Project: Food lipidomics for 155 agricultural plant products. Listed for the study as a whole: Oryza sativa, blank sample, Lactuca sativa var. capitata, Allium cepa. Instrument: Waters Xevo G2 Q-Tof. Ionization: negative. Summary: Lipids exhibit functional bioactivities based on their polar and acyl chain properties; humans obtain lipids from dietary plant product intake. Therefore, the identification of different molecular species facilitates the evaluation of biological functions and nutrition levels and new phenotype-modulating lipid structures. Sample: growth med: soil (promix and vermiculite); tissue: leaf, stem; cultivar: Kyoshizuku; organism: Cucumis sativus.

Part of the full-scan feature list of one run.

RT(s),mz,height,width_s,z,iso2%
838,303.9392,2.0e2,3,-,-
838,121.0406,2.5e2,4,-,-
839,669.4580,3.4e2,2,-,-
839,136.0516,2.2e2,2,-,-
839,278.7366,2.6e2,1,-,-
839,146.9665,2.9e2,2,-,-
839,195.8103,6.7e2,5,-,-
839,671.4541,2.3e2,1,-,-
839,130.0404,2.1e2,4,-,-
840,176.8452,6.7e2,2,-,-
840,195.8141,3.5e2,3,-,-
840,180.9236,2.6e2,1,-,-
840,134.8653,4.3e2,6,-,-
840,221.8416,7.8e2,3,-,-
840,276.7434,2.3e2,3,-,-
841,132.8695,2.7e2,3,-,-
841,322.7089,4.0e2,2,-,-
841,187.8650,3.0e2,4,-,-
841,148.0486,2.4e2,2,-,-
842,320.7168,2.8e2,3,-,-
842,341.0502,2.6e2,3,-,-
842,146.9656,2.0e2,3,-,-
842,123.0575,1.9e2,1,-,-
843,158.9720,3.1e2,2,-,-
843,180.8402,6.9e2,11,-,-
843,257.8215,2.9e2,3,-,-
843,160.8414,2.9e2,8,-,-
843,107.0260,2.1e2,2,-,-
844,206.9713,2.9e2,2,-,-
844,178.9797,3.4e2,4,-,-
844,144.8835,2.9e2,4,-,-
845,221.8427,5.0e2,3,-,-
846,243.9003,2.9e2,3,-,-
846,691.4523,1.9e2,2,-,-
846,174.9581,2.5e2,1,-,-
846,261.8937,2.2e2,1,-,-
846,199.8052,4.0e2,4,-,-
846,187.8609,3.8e2,7,-,-
846,125.8726,2.0e2,1,-,-
847,142.8820,2.1e2,5,-,-
847,107.0279,2.4e2,1,-,-
848,121.0421,2.6e2,2,-,-
848,182.9215,3.4e2,2,-,-
848,206.9702,2.2e2,3,-,-
848,132.8704,5.0e2,2,-,-
848,187.8627,4.6e2,9,-,-
848,100.9345,4.1e2,2,-,-
848,320.7194,3.1e2,4,-,-
848,199.8015,3.1e2,2,-,-
848,144.8771,2.3e2,4,-,-
849,136.8625,2.4e2,2,-,-
849,255.8236,7.6e2,3,-,-
849,180.8413,4.3e2,6,-,-
849,276.7411,3.7e2,2,-,-
849,137.0376,2.7e2,2,-,-
850,693.4526,4.4e2,2,-,-
850,305.9388,2.5e2,3,-,-
850,210.9465,3.4e2,3,-,-
851,195.8126,6.4e2,7,-,-
851,182.9225,4.0e2,2,-,-
851,134.8665,4.0e2,7,-,-
851,199.8104,5.2e2,2,-,-
851,324.7161,2.5e2,2,-,-
851,189.8603,4.5e2,2,-,-
851,257.8207,3.3e2,4,-,-
851,160.8450,3.3e2,4,-,-
851,137.0122,2.8e2,3,-,-
851,214.8820,2.9e2,4,-,-
851,341.0534,2.8e2,2,-,-
851,261.8930,2.7e2,3,-,-
852,121.0294,2.6e2,2,-,-
852,309.0789,2.2e2,1,-,-
852,257.8245,3.4e2,3,-,-
852,178.9783,4.0e2,1,-,-
852,132.8713,2.8e2,2,-,-
853,180.9236,3.1e2,5,-,-
853,180.8394,6.5e2,5,-,-
853,160.8424,3.2e2,2,-,-
853,121.0416,2.3e2,2,-,-
853,136.8642,3.4e2,3,-,-
853,322.7218,3.3e2,2,-,-
854,132.8677,3.3e2,3,-,-
854,243.9011,2.9e2,4,-,-
854,146.9411,2.1e2,4,-,-
854,106.0411,2.6e2,2,-,-
854,143.8651,2.1e2,2,-,-
854,162.8408,4.6e2,4,-,-
854,210.9473,3.4e2,4,-,-
855,134.8654,5.0e2,6,-,-
855,320.7209,2.4e2,1,-,-
855,257.8169,4.2e2,3,-,-
855,137.0123,2.1e2,1,-,-
856,214.8806,2.9e2,2,-,-
856,223.8389,2.4e2,2,-,-
856,182.9215,2.1e2,3,-,-
856,144.8858,3.0e2,2,-,-
857,195.9095,2.0e2,2,-,-
857,134.0379,1.9e2,3,-,-
857,168.8880,2.8e2,4,-,-
858,137.0085,2.0e2,2,-,-
